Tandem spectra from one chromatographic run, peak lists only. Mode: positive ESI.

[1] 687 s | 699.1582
mz: [117.096,175.137,380.249,389.253,409.269,438.290,447.293,467.310,496.331,505.335,525.352,563.376,621.418,679.460]
height: [70.5,60.3,48.0,76.3,67.5,78.1,100.0,69.5,59.1,87.8,42.3,73.6,78.7,81.6]

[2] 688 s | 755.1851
mz: [117.096,175.136,424.276,438.287,447.295,453.294,482.317,496.332,511.336,706.151,706.486,706.821,709.472,755.184]
height: [4.6,4.1,4.5,4.0,4.5,5.0,5.4,4.4,4.1,6.6,7.7,4.2,4.2,100.0]

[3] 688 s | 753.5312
mz: [117.096,175.137,419.262,447.295,453.294,482.318,505.335,511.336,540.360,679.461,706.149,706.486,706.820,737.500]
height: [72.6,58.8,63.3,60.6,58.0,66.1,58.2,66.7,53.9,54.5,100.0,92.4,67.6,69.7]

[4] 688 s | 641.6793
mz: [117.095,133.091,389.248,409.268,438.289,447.285,467.311,468.306,496.332,505.330,525.354,554.369,563.367,641.680]
height: [4.2,3.5,3.5,5.1,6.8,3.9,4.1,3.6,5.3,4.6,5.7,4.5,3.8,100.0]

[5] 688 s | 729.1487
mz: [706.152,706.486,706.820,707.153,707.489,707.824,708.153,725.496,725.831,726.166,726.499,726.838,727.166,727.475]
height: [93.4,100.0,69.4,34.2,17.1,4.7,2.3,22.1,29.3,21.0,11.4,5.4,2.4,2.8]

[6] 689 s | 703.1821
mz: [117.096,380.248,389.253,409.268,438.290,447.294,467.311,467.812,496.332,505.334,525.352,563.376,621.418,679.460]
height: [58.4,56.1,68.9,89.3,97.1,99.3,91.9,45.8,84.6,78.1,63.2,78.7,81.6,100.0]

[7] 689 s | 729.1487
mz: [706.151,706.486,706.821,707.155,707.490,707.820,711.224,711.476,725.499,725.831,726.166,726.501,726.830,727.475]
height: [99.1,100.0,69.8,32.5,13.6,4.5,3.6,3.1,29.5,40.4,32.7,14.9,3.2,2.3]

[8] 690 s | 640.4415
mz: [175.136,409.771,438.285,438.789,447.288,454.293,467.308,489.322,496.331,505.330,518.344,525.351,534.337,621.420]
height: [47.9,50.0,50.0,56.5,67.5,44.3,94.5,41.2,62.1,49.0,52.6,100.0,40.6,50.2]

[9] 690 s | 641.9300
mz: [431.281,438.290,447.289,467.309,489.324,496.330,505.324,518.346,525.352,554.370,563.374,621.410,640.409,641.931]
height: [7.1,8.0,8.4,9.7,6.6,9.8,7.5,5.8,7.5,9.6,7.7,6.3,11.4,100.0]

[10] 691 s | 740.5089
mz: [117.096,402.263,409.271,431.281,438.291,447.296,467.311,489.326,505.337,720.828,721.162,721.494,737.499,740.509]
height: [7.3,5.5,5.4,6.9,4.9,5.1,4.8,5.0,5.4,11.8,10.4,7.5,7.0,100.0]

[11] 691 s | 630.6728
mz: [158.967,226.955,431.283,438.289,438.791,447.294,460.305,461.301,496.335,525.353,555.373,612.418,621.422,630.673]
height: [5.2,6.6,4.4,3.4,3.3,4.3,4.9,3.7,3.2,3.9,3.2,3.5,3.4,100.0]

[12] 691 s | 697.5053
mz: [117.096,175.136,380.248,389.252,409.269,438.292,447.295,467.311,496.332,505.336,525.353,563.376,621.418,679.460]
height: [65.8,56.4,45.3,63.4,76.3,83.7,100.0,73.3,46.1,64.8,41.8,47.6,48.1,42.9]

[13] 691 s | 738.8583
mz: [117.096,175.137,409.269,433.279,438.290,447.293,460.304,467.312,505.336,679.458,721.163,735.502,735.839,736.173]
height: [72.9,56.1,49.4,43.8,49.1,57.6,49.9,44.7,47.4,48.6,49.0,83.2,100.0,61.3]

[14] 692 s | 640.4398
mz: [349.184,389.247,409.269,438.285,460.303,467.317,496.333,505.329,525.352,547.365,554.367,554.876,592.385,621.410]
height: [48.5,61.6,50.3,89.0,46.4,90.4,100.0,60.4,63.0,45.2,49.7,42.2,44.7,61.6]

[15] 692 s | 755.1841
mz: [117.096,395.255,424.276,438.289,447.295,453.296,467.312,482.315,505.337,511.336,706.486,709.471,737.502,755.185]
height: [3.6,3.6,4.4,3.8,3.7,5.4,4.0,4.8,3.4,3.8,4.0,3.4,3.9,100.0]

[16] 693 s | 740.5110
mz: [117.096,409.269,431.282,438.290,447.294,460.305,467.312,489.324,505.335,518.346,621.419,723.486,737.503,740.510]
height: [4.4,5.3,5.8,6.4,4.3,4.7,5.3,6.1,4.2,4.7,4.3,4.4,5.7,100.0]

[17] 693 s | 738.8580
mz: [117.096,175.137,402.261,409.270,431.283,433.281,438.289,447.295,460.303,467.312,489.323,496.336,723.486,735.499]
height: [100.0,75.9,63.2,80.8,66.5,62.2,93.4,70.8,85.0,68.0,67.3,62.9,76.1,80.3]

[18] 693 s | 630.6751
mz: [158.968,226.955,389.248,438.286,460.311,461.299,467.310,496.330,496.839,518.348,525.352,547.358,554.875,630.673]
height: [6.7,8.3,3.8,5.3,4.8,5.1,5.0,5.6,3.7,3.7,5.8,6.6,4.6,100.0]

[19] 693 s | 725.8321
mz: [389.253,409.270,438.290,447.295,467.311,496.332,525.353,621.416,679.462,706.152,706.487,706.822,707.158,725.834]
height: [6.9,8.7,11.6,10.8,8.8,7.1,6.8,7.6,8.7,43.2,49.9,30.8,13.5,100.0]

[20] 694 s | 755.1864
mz: [117.096,409.270,424.275,438.291,447.295,453.295,467.311,482.317,496.333,511.337,679.463,709.475,737.503,755.186]
height: [4.0,3.5,4.1,4.4,4.2,5.8,3.9,4.4,3.6,4.0,3.3,3.2,3.6,100.0]

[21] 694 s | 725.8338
mz: [389.252,409.271,438.290,447.294,467.310,496.333,505.336,563.377,679.461,706.153,706.487,706.823,707.156,725.835]
height: [7.0,9.8,9.9,9.1,9.3,9.5,6.8,6.5,7.4,27.3,33.3,18.7,8.4,100.0]

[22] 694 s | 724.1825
mz: [409.271,438.292,447.296,467.313,496.334,505.335,679.462,706.152,706.488,706.822,720.828,721.163,721.500,721.832]
height: [16.9,17.6,17.7,14.6,15.6,16.4,19.5,41.1,37.3,19.5,62.8,100.0,60.0,30.2]

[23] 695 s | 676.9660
mz: [87.050,99.086,117.096,438.291,468.300,489.331,504.328,525.354,526.353,584.390,674.441,674.706,674.956,675.454]
height: [66.0,52.4,95.3,68.5,51.9,58.1,62.8,71.3,68.3,55.4,81.1,100.0,81.1,80.5]

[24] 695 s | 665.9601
mz: [117.096,175.138,226.957,409.277,475.309,521.328,525.349,620.411,663.447,663.694,663.944,664.199,664.434,665.961]
height: [58.2,36.3,67.6,41.9,35.6,36.4,37.7,40.1,100.0,80.3,75.3,60.4,44.4,82.7]

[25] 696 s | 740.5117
mz: [117.096,402.263,409.270,431.284,433.280,438.292,447.296,460.304,467.312,489.325,518.346,723.485,737.504,740.511]
height: [3.8,3.8,4.2,5.3,3.9,4.3,3.6,4.3,4.1,5.0,3.8,3.6,5.1,100.0]

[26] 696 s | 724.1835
mz: [409.271,438.291,447.295,467.311,496.333,505.338,563.379,621.418,679.462,706.153,706.487,720.830,721.162,721.499]
height: [52.2,58.9,63.0,61.4,47.7,49.0,51.5,52.3,60.3,54.5,62.2,63.9,100.0,66.3]

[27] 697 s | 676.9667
mz: [117.095,175.137,177.116,388.242,431.279,438.293,447.289,467.309,505.334,525.350,563.372,656.692,675.460,676.961]
height: [100.0,63.9,51.1,47.9,47.0,45.8,56.4,64.1,49.4,51.1,48.3,48.3,56.2,76.9]

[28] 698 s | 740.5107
mz: [117.096,402.263,409.271,431.282,438.291,447.294,460.306,467.313,489.325,496.334,518.347,679.463,737.504,740.511]
height: [3.4,3.5,3.4,4.6,4.5,3.3,4.4,4.6,4.7,3.6,3.5,3.4,4.1,100.0]

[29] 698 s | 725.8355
mz: [380.250,389.254,409.270,438.292,447.296,467.312,496.333,505.337,525.354,563.378,621.422,679.463,706.155,725.836]
height: [5.8,5.7,8.6,7.8,7.8,9.4,6.6,6.5,5.8,5.5,5.5,7.0,4.9,100.0]

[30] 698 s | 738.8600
mz: [117.097,175.137,431.283,438.290,447.296,460.305,467.313,489.324,491.321,505.337,518.347,547.366,679.464,723.490]
height: [83.6,73.1,98.6,90.7,78.6,79.8,86.0,100.0,74.9,74.1,74.8,74.7,84.7,71.1]

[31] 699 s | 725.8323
mz: [380.249,389.253,409.268,438.289,447.295,467.310,467.814,496.332,505.334,525.352,563.377,621.419,679.460,725.833]
height: [4.8,5.9,7.6,8.7,6.4,7.9,4.6,7.2,5.6,6.2,5.5,5.7,7.2,100.0]

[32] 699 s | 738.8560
mz: [117.096,402.260,409.269,431.281,433.278,438.290,447.294,460.305,467.311,489.323,496.330,518.343,621.418,679.460]
height: [83.9,76.3,75.1,100.0,65.8,95.8,77.5,93.1,84.9,74.2,66.5,73.2,76.9,67.0]

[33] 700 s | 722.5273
mz: [117.096,380.250,389.252,409.270,438.290,447.294,467.311,467.811,496.331,505.335,525.352,563.377,621.419,679.461]
height: [48.7,51.5,55.0,81.0,95.1,82.5,100.0,45.9,81.1,56.2,62.5,60.8,62.4,72.5]

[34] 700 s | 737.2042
mz: [117.096,402.262,409.269,431.281,433.277,438.290,460.303,467.311,489.322,496.333,525.350,547.365,621.419,723.487]
height: [83.9,76.0,96.7,100.0,77.2,81.8,100.0,93.2,93.6,82.6,75.7,78.8,78.0,77.5]

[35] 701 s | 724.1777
mz: [117.096,175.136,380.246,389.250,409.267,438.288,447.292,467.308,496.330,505.332,525.351,563.375,621.416,679.456]
height: [57.5,53.6,51.8,64.6,81.1,96.8,88.5,100.0,89.0,69.2,67.1,71.6,74.6,89.8]

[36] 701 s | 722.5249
mz: [117.096,380.247,389.251,409.266,438.288,447.293,467.309,496.329,505.333,525.351,554.370,563.375,621.414,679.457]
height: [46.8,52.5,57.5,78.8,97.0,75.3,100.0,74.2,61.7,65.3,44.2,55.1,62.3,76.4]

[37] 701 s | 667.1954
mz: [99.085,226.955,431.281,438.286,438.791,467.307,496.328,525.351,533.348,554.377,563.369,583.391,621.418,667.194]
height: [3.8,5.9,4.2,5.7,3.7,4.4,6.0,4.1,3.9,3.9,4.1,6.1,4.8,100.0]

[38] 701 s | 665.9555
mz: [117.095,175.137,226.954,380.247,409.266,438.290,467.310,467.805,496.325,525.350,554.371,583.386,621.404,665.951]
height: [62.7,48.2,49.4,51.4,68.0,45.9,55.8,43.6,57.5,56.5,49.7,49.0,44.5,100.0]

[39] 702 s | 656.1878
mz: [99.085,388.245,410.259,417.268,439.282,453.296,482.310,497.319,511.339,518.347,540.351,562.367,621.404,656.188]
height: [4.0,3.8,4.8,3.6,3.8,5.1,4.4,3.9,4.5,3.5,3.8,3.9,4.3,100.0]

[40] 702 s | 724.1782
mz: [117.095,175.136,380.247,389.251,409.267,438.287,447.293,467.309,496.329,505.333,525.349,563.374,621.414,679.456]
height: [67.4,49.6,62.5,63.8,76.0,96.9,93.2,93.9,86.0,79.8,67.1,72.4,79.0,100.0]

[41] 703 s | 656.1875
mz: [133.092,177.114,374.224,389.247,409.271,417.266,438.288,505.327,511.337,518.338,525.347,540.356,584.386,656.187]
height: [3.3,3.1,2.8,3.4,4.7,4.7,3.8,3.3,3.7,3.0,2.9,3.5,3.1,100.0]

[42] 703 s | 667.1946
mz: [117.097,226.951,380.245,409.266,438.285,447.286,467.306,489.325,496.328,525.350,554.368,576.386,583.390,667.193]
height: [4.5,4.0,3.9,6.3,5.9,6.0,7.9,4.9,7.0,6.5,4.5,4.4,4.5,100.0]

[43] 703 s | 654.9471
mz: [117.096,395.247,446.285,447.285,453.294,482.312,489.322,496.330,511.332,518.341,519.835,554.378,569.377,652.680]
height: [100.0,65.9,69.0,69.3,69.3,66.2,71.5,61.7,64.0,78.3,68.2,74.1,83.1,61.4]

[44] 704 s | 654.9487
mz: [117.095,402.260,417.257,424.273,438.289,447.292,453.294,467.309,496.330,525.342,554.366,563.367,621.402,652.429]
height: [100.0,88.2,63.1,72.3,88.7,68.5,81.0,89.5,76.7,62.8,71.5,66.2,69.7,91.6]

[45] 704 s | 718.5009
mz: [117.095,175.136,380.245,389.250,409.266,438.288,447.291,467.308,496.330,505.333,525.350,563.375,621.416,679.456]
height: [81.8,61.8,54.3,71.7,77.1,100.0,93.9,83.9,65.8,75.5,56.9,60.7,69.2,69.6]

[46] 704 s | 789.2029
mz: [117.095,417.266,438.284,446.282,475.306,504.324,505.331,533.346,563.373,725.495,725.828,737.499,740.508,789.203]
height: [4.9,3.4,4.0,4.0,4.0,3.6,3.5,3.9,3.2,3.3,3.3,3.2,3.7,100.0]

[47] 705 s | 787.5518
mz: [117.094,157.126,175.136,409.266,417.266,446.283,467.308,475.304,505.334,533.346,562.371,621.422,679.456,740.505]
height: [100.0,62.9,57.9,70.1,56.6,55.2,59.0,88.5,62.7,67.3,53.6,58.1,53.2,66.5]

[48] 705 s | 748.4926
mz: [725.494,725.706,725.830,726.164,726.495,726.833,727.162,731.150,744.840,745.175,745.509,745.843,746.168,746.510]
height: [96.8,1.6,100.0,69.0,36.8,14.7,5.6,1.6,16.0,24.7,16.8,11.4,4.2,2.4]

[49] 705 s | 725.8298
mz: [380.246,389.251,409.267,438.287,447.291,467.307,496.329,505.332,525.349,554.370,563.373,621.413,679.456,725.829]
height: [4.2,4.2,6.1,7.4,6.0,7.3,6.3,4.6,5.0,3.8,4.4,5.1,5.7,100.0]

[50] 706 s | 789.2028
mz: [117.095,380.247,417.262,446.286,447.290,475.306,504.327,525.350,533.344,562.368,621.417,725.491,725.831,789.203]
height: [4.3,3.1,3.8,3.3,3.2,3.5,3.7,3.1,3.5,3.1,3.1,3.4,4.3,100.0]

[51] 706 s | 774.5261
mz: [117.094,175.136,395.250,409.266,424.272,438.286,453.294,467.306,482.315,511.332,725.495,725.827,726.163,774.527]
height: [4.5,4.3,4.7,4.2,4.6,4.8,5.5,4.4,5.1,5.2,8.6,13.2,7.3,100.0]

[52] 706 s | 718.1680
mz: [117.095,175.135,389.249,409.266,438.286,447.292,467.307,496.328,505.330,563.373,621.413,679.457,714.724,714.976]
height: [84.2,71.5,80.5,77.2,75.5,100.0,86.6,71.1,78.2,77.3,75.5,98.6,82.9,84.7]

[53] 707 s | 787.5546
mz: [117.095,175.135,409.265,417.262,446.285,447.289,467.305,475.305,504.330,505.332,533.349,563.370,725.493,740.496]
height: [100.0,76.8,78.7,86.2,93.4,67.3,66.9,85.1,73.2,72.8,71.8,65.0,62.4,63.7]

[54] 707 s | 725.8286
mz: [117.095,380.245,389.250,409.266,438.288,447.291,467.308,496.328,505.332,525.349,563.372,621.414,679.455,725.828]
height: [3.7,4.1,3.9,6.0,6.6,5.7,6.1,5.8,4.4,5.1,4.1,4.6,5.6,100.0]

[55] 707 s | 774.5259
mz: [117.096,175.136,380.246,409.265,438.286,453.291,467.308,482.313,496.324,540.354,725.496,725.831,726.166,774.528]
height: [3.5,3.4,3.8,3.9,4.2,3.8,4.2,3.9,3.8,3.7,7.7,11.8,5.9,100.0]

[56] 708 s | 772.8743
mz: [117.095,175.135,409.266,438.286,447.292,453.291,482.312,511.333,679.458,709.466,725.494,725.828,726.165,726.492]
height: [45.7,41.8,38.7,39.6,47.5,58.1,39.9,41.6,39.6,41.5,100.0,98.6,69.7,41.1]

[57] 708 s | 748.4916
mz: [703.716,725.495,725.829,726.164,726.498,726.834,727.163,744.841,745.017,745.174,745.511,745.843,746.183,746.508]
height: [1.8,99.7,100.0,67.2,33.4,16.2,5.3,43.1,1.7,60.3,44.4,21.0,9.6,3.2]

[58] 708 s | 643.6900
mz: [117.095,391.234,402.260,409.265,424.274,438.288,475.303,496.326,518.338,525.347,640.407,640.916,641.414,641.928]
height: [58.5,56.9,69.3,85.1,56.9,100.0,62.5,83.7,54.3,79.2,75.0,69.3,52.2,52.2]

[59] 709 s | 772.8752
mz: [117.095,424.272,447.292,453.294,467.305,482.314,496.329,511.337,525.346,679.456,725.498,725.829,726.159,737.497]
height: [73.4,64.3,55.8,50.7,44.5,67.5,49.4,60.0,47.4,44.8,98.2,100.0,60.3,44.9]

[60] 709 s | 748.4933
mz: [725.494,725.700,725.829,726.164,726.499,726.833,727.167,744.509,744.838,745.175,745.510,745.845,746.179,746.514]
height: [92.5,2.2,100.0,67.5,32.9,17.4,3.3,2.6,63.1,88.6,70.0,28.7,12.4,5.9]

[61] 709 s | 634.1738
mz: [90.981,133.089,158.966,175.138,226.954,431.278,460.296,504.330,525.348,547.361,609.378,631.404,632.403,634.174]
height: [2.8,2.7,7.1,3.0,20.6,3.1,2.5,3.1,3.6,2.7,2.8,5.9,3.7,100.0]

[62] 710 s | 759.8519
mz: [117.095,175.135,409.266,431.281,438.287,447.292,460.301,467.309,496.330,547.363,740.171,740.501,740.839,759.851]
height: [4.9,4.0,4.4,4.8,5.2,4.7,4.6,5.0,4.5,4.2,6.3,7.3,4.8,100.0]

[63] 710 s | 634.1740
mz: [90.981,158.967,226.954,389.248,438.286,490.304,504.327,519.335,525.350,547.356,554.875,631.394,632.406,634.173]
height: [5.1,9.7,22.2,3.3,6.1,2.7,3.3,2.8,4.3,2.6,4.1,7.9,3.2,100.0]

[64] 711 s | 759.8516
mz: [117.094,175.136,409.266,431.280,438.286,447.294,460.300,467.306,489.322,496.330,547.363,737.498,740.499,759.851]
height: [4.5,4.9,5.6,5.8,3.9,4.2,6.1,4.9,5.5,5.4,4.6,4.7,5.4,100.0]

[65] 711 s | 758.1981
mz: [117.095,409.265,431.281,438.286,460.299,467.309,489.319,496.326,505.335,547.359,679.454,723.483,737.500,755.175]
height: [100.0,69.2,78.3,91.9,74.0,95.0,82.5,77.7,67.2,63.0,95.4,70.1,65.3,93.1]

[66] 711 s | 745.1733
mz: [409.267,438.288,447.290,467.307,496.329,525.349,679.456,725.493,725.829,726.164,726.498,726.830,741.509,745.175]
height: [7.1,10.4,9.8,8.7,7.5,6.3,7.1,49.5,54.0,34.7,16.4,7.5,6.7,100.0]

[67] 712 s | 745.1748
mz: [380.246,409.266,438.287,447.290,467.309,467.811,496.328,679.455,725.493,725.829,726.163,726.498,737.495,745.175]
height: [6.8,9.7,9.7,7.7,9.8,7.2,9.8,7.0,39.0,48.4,30.3,10.5,7.0,100.0]

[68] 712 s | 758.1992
mz: [117.095,175.134,402.257,409.265,431.276,433.274,438.286,447.291,467.308,489.317,505.331,547.361,679.457,737.495]
height: [100.0,60.4,60.4,63.8,56.0,55.6,77.5,58.4,61.0,61.1,63.2,57.7,60.4,63.1]

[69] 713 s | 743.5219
mz: [438.286,447.291,467.309,496.327,525.350,725.494,725.826,726.163,737.495,740.170,740.503,740.839,741.170,741.506]
height: [16.4,13.8,15.1,13.3,12.5,56.3,47.1,25.7,14.9,67.8,100.0,65.1,33.1,12.8]

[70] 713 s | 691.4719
mz: [117.095,133.087,175.137,226.954,410.257,467.312,467.812,496.328,504.319,518.336,584.381,688.950,689.203,689.446]
height: [65.9,41.4,71.6,67.0,41.5,49.9,41.4,50.1,46.6,50.1,43.4,45.5,61.8,100.0]

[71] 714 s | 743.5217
mz: [409.267,438.286,447.291,467.306,496.327,679.453,725.495,725.828,726.163,737.497,740.167,740.501,740.836,741.170]
height: [27.2,31.2,24.4,31.4,24.3,24.6,61.7,59.3,29.6,25.1,65.6,100.0,60.1,31.4]

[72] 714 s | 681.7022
mz: [117.093,391.232,410.252,424.270,431.280,439.279,475.302,504.325,548.358,678.197,678.447,678.702,679.454,681.703]
height: [4.7,5.3,5.6,4.5,4.4,5.5,4.7,4.8,5.3,9.6,9.7,5.3,4.6,100.0]

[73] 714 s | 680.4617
mz: [133.090,468.301,482.314,497.324,540.351,577.373,667.436,677.205,677.406,677.948,678.203,678.438,678.704,680.457]
height: [32.2,26.1,32.9,28.4,29.6,27.4,27.0,30.6,100.0,78.6,94.7,64.3,58.9,43.3]

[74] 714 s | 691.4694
mz: [99.086,115.079,117.095,226.953,380.249,389.246,438.291,533.342,554.366,613.395,670.954,679.449,689.440,691.467]
height: [53.6,57.9,60.5,55.9,46.2,47.2,50.9,53.2,51.5,51.3,79.1,46.4,80.0,100.0]

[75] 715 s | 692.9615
mz: [117.095,402.256,424.263,438.287,447.289,467.303,475.306,496.326,525.347,554.372,621.407,679.444,681.447,692.961]
height: [6.4,5.6,5.6,7.5,5.4,5.0,5.2,8.1,5.5,5.7,6.1,6.0,7.0,100.0]

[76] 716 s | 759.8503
mz: [380.246,402.258,409.266,431.276,438.287,460.299,467.306,489.320,496.329,518.342,547.362,679.454,737.495,759.850]
height: [3.4,3.1,4.4,5.2,4.4,5.0,4.6,4.1,3.9,4.6,3.4,3.5,3.5,100.0]

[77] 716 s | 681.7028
mz: [117.094,133.089,431.273,439.276,460.297,461.296,525.341,548.353,554.370,584.374,678.200,678.447,678.702,681.704]
height: [5.4,4.2,3.3,3.3,4.0,3.4,3.6,4.7,3.5,3.3,4.6,6.0,4.7,100.0]

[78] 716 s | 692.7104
mz: [117.093,175.136,226.951,395.247,431.275,438.280,447.290,467.307,496.330,505.328,525.342,547.366,681.445,692.710]
height: [6.4,7.7,4.8,5.2,4.9,6.3,5.5,6.3,5.1,4.9,6.4,5.7,4.9,100.0]

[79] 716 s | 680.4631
mz: [117.095,157.126,175.134,417.265,439.277,446.289,504.329,533.343,666.200,677.403,677.940,678.209,678.409,678.440]
height: [61.5,29.1,28.2,30.0,26.0,29.0,26.8,27.5,25.1,100.0,23.9,29.1,34.6,35.8]

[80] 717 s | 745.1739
mz: [380.245,389.249,409.266,438.286,447.290,467.308,496.327,505.332,525.348,621.413,679.454,725.826,737.496,745.175]
height: [4.9,4.8,7.8,8.9,5.9,10.0,6.7,5.7,7.1,5.6,6.2,4.8,7.4,100.0]

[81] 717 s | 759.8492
mz: [402.257,409.266,431.278,438.286,447.291,460.298,467.307,489.318,496.327,518.338,525.349,547.360,737.492,759.850]
height: [3.6,3.6,5.3,4.4,3.6,4.3,5.4,4.0,4.3,4.0,3.7,3.8,3.3,100.0]

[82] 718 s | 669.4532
mz: [117.095,226.953,447.287,468.297,533.350,665.952,666.202,666.452,666.701,666.943,667.193,667.450,667.695,667.789]
height: [30.8,41.5,28.1,25.2,30.0,49.1,96.6,100.0,65.8,55.2,76.8,74.0,37.2,23.9]

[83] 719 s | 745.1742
mz: [117.095,380.245,389.250,409.265,438.286,447.291,467.307,496.327,505.331,525.348,621.414,679.456,737.495,745.175]
height: [5.2,5.1,5.1,7.0,7.9,6.3,7.2,7.4,5.4,5.5,4.9,5.6,7.0,100.0]

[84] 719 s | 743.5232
mz: [389.249,409.266,438.287,447.290,467.306,496.326,505.332,525.348,554.368,563.374,621.415,679.453,737.496,740.496]
height: [60.1,94.6,88.7,84.2,100.0,84.4,69.6,73.6,58.0,58.9,70.3,78.3,88.2,64.6]

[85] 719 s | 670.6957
mz: [117.097,133.087,402.260,409.263,417.266,446.279,453.284,475.305,533.345,540.348,577.372,667.189,667.435,670.695]
height: [3.5,4.3,3.5,4.0,4.1,3.8,3.4,3.7,4.2,3.5,3.6,4.3,4.8,100.0]

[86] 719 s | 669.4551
mz: [117.094,175.136,226.953,438.287,475.304,533.350,665.954,666.205,666.452,666.704,666.941,667.193,667.443,667.690]
height: [44.8,32.3,47.4,35.3,31.3,25.1,59.2,90.1,100.0,69.1,46.3,80.7,78.5,25.5]

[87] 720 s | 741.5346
mz: [380.245,389.249,409.266,438.286,447.290,467.307,496.327,505.332,525.347,554.371,563.373,621.411,679.454,737.495]
height: [54.0,52.9,77.6,100.0,65.6,82.7,69.3,54.9,70.0,50.4,44.6,51.3,58.7,63.6]

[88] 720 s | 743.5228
mz: [117.095,389.250,409.266,438.286,447.291,467.307,496.328,505.329,525.348,554.369,563.372,621.412,679.454,737.495]
height: [47.3,47.4,75.4,77.3,73.4,100.0,75.8,63.4,62.3,46.5,52.5,60.3,69.9,79.5]

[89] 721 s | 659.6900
mz: [388.241,417.266,446.283,460.300,467.312,482.314,511.335,533.346,540.353,656.184,656.434,656.687,656.937,659.691]
height: [3.9,4.9,5.9,4.3,5.1,4.1,4.8,5.2,4.1,13.8,17.5,11.9,4.7,100.0]

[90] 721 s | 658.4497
mz: [175.135,226.953,409.264,438.283,446.280,453.299,496.327,504.325,511.330,655.933,656.188,656.435,656.686,656.933]
height: [21.8,25.4,17.7,20.2,24.3,19.7,20.4,23.1,20.4,65.8,91.7,100.0,39.9,30.7]

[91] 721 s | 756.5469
mz: [117.095,402.258,409.263,431.279,438.284,447.288,460.298,467.307,489.318,496.327,518.341,554.369,723.484,737.499]
height: [62.8,85.7,76.5,100.0,91.0,78.4,77.9,94.2,93.6,86.2,61.6,62.3,62.7,64.2]

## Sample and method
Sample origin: Mus musculus
Acquired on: impact
Preparation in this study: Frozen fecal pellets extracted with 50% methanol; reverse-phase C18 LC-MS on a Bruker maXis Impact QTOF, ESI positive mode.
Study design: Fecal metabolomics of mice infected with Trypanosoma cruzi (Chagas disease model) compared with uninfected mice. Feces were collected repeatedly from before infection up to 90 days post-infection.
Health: Chagas disease (infected)
Time: day 10 post-infection
Treatment: Trypanosoma cruzi infection (CL+Luc)
Infection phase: post
Latitude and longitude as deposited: 32.84 N, 117.26 W
Material: feces
Extract: 50% methanol
Method: LC-MS C18 positive ESI, maXis Impact
Tags: Chagas, fecal, Trypanosoma cruzi
